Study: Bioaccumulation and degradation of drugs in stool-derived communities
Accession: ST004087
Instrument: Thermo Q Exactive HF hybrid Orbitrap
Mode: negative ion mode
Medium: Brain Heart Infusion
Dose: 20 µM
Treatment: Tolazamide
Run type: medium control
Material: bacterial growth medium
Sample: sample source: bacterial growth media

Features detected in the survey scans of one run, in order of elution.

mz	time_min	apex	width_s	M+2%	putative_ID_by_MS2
231.932	0.34	4.4e6	1	-
115.920	0.34	1.7e6	3	-
257.035	0.34	1.7e6	2	15
128.035	0.39	1.6e6	4	-
393.278	0.40	2.1e6	2	32
310.123	0.40	3.8e8	2	4
170.027	0.40	7.4e6	2	-	C7H8NO2S-
77.530	0.40	3.2e6	1	-
378.111	0.40	2.8e6	3	-
643.236	0.40	1.8e6	2	-
335.119	0.40	1.7e6	2	-
456.054	0.40	1.5e6	2	-
61.987	0.40	1.5e6	2	-
256.134	0.41	2.9e6	2	-
375.275	0.41	1.5e6	2	-
242.140	0.42	4.7e6	2	-
228.124	0.42	3.9e6	2	-	C11H18NO4-
166.050	0.42	2.6e6	2	-
145.048	0.42	1.9e6	2	-
136.040	0.42	2.8e6	2	-	C7H6NO2-
122.032	0.42	2.0e6	2	-
150.055	0.42	1.5e6	2	-
189.076	0.43	1.5e7	2	-	C8H13O5-
187.007	0.43	1.4e7	2	5
158.924	0.43	1.3e7	2	-
195.114	0.43	5.3e6	2	-	C10H15N2O2-
146.938	0.43	3.7e6	2	-
188.986	0.43	3.4e6	2	-
126.904	0.43	2.8e6	2	-
68.995	0.43	2.7e6	2	-
154.980	0.43	2.7e6	2	-
203.002	0.43	2.1e6	2	-
122.024	0.43	2.0e6	3	-
160.920	0.43	1.9e6	2	-
126.952	0.44	6.6e6	1	-	CH3O3S2-
190.928	0.44	5.6e6	5	2
91.003	0.45	3.5e6	11	-
181.098	0.45	1.7e6	6	-
160.841	0.45	1.6e6	5	-
162.838	0.46	1.6e6	4	-
61.987	0.47	2.7e6	3	-
242.140	0.47	2.2e6	2	-
116.928	0.47	1.5e6	4	-
228.124	0.47	5.1e6	2	-	C11H18NO4-
253.062	0.48	1.6e6	2	-
101.024	0.49	2.1e6	2	-
214.108	0.49	1.7e6	2	-	C10H16NO4-
200.092	0.49	4.1e7	3	1	C9H14NO4-
156.102	0.49	1.1e7	3	-	C8H14NO2-
299.161	0.49	1.9e6	3	-	C14H23N2O5-
112.985	0.52	1.5e7	8	-
200.129	0.52	1.2e7	3	-
98.024	0.52	1.6e6	2	-
140.035	0.52	8.6e6	2	-
234.077	0.52	3.6e6	5	-	C12H12NO4-
131.071	0.53	3.4e7	2	1	C6H11O3-
126.952	0.53	1.3e7	2	-	CH3O3S2-
186.077	0.53	1.1e7	5	-	C8H12NO4-
151.039	0.53	6.5e6	2	-
175.061	0.53	5.7e6	2	-	C7H11O5-
107.049	0.53	4.1e6	2	-
307.073	0.53	3.7e6	2	-
142.087	0.53	3.5e6	5	-
137.024	0.54	4.6e6	4	-
234.113	0.54	3.1e6	4	-
186.113	0.54	4.6e6	3	-	C9H16NO3-
428.186	0.54	3.4e6	3	4
167.046	0.54	2.1e6	2	-	C7H7N2O3-
82.953	0.55	9.1e6	4	-
129.019	0.56	2.6e6	3	-
210.077	0.56	1.9e6	3	-	C10H12NO4-
145.050	0.56	5.9e6	3	4	C6H9O4-
115.003	0.56	2.2e6	4	-
84.950	0.57	3.9e6	5	-
165.055	0.59	5.4e6	5	-	3-phenyllactic acid, C9H10O3 [M-H]-
117.055	0.59	3.7e7	4	1	C5H9O3-
218.049	0.59	2.1e6	6	5	C8H12NO4S-
218.085	0.59	1.7e6	6	-	C9H16NO3S-
89.024	0.60	2.1e7	2	1
110.957	0.60	4.7e6	1	-
129.055	0.61	6.0e6	2	-
161.045	0.61	2.7e6	6	-	C6H9O5-
103.039	0.61	1.4e7	3	-	C4H7O3-
259.109	0.61	3.7e6	6	-	cyclo(tyrosyl-prolyl), C14H16N2O3 [M-H]-
172.097	0.62	1.6e7	4	-	C8H14NO3-
110.957	0.63	7.6e6	7	-
61.987	0.63	9.7e6	2	-
187.861	0.64	2.3e6	8	-
158.082	0.66	5.1e6	2	-
61.987	0.67	1.6e7	2	-
146.965	0.67	3.3e6	3	-
110.975	0.67	2.7e6	5	-
214.880	0.69	9.7e6	6	33
241.899	0.69	1.8e7	5	4
146.965	0.69	3.4e6	3	-
195.906	0.69	1.8e6	5	-
61.987	0.71	1.9e7	3	-
103.039	0.71	5.5e6	3	-	C4H7O3-
129.055	0.71	5.2e6	2	-
144.066	0.71	6.1e6	1	-	4-acetamidobutanoate, C6H11NO3 [M-H]-
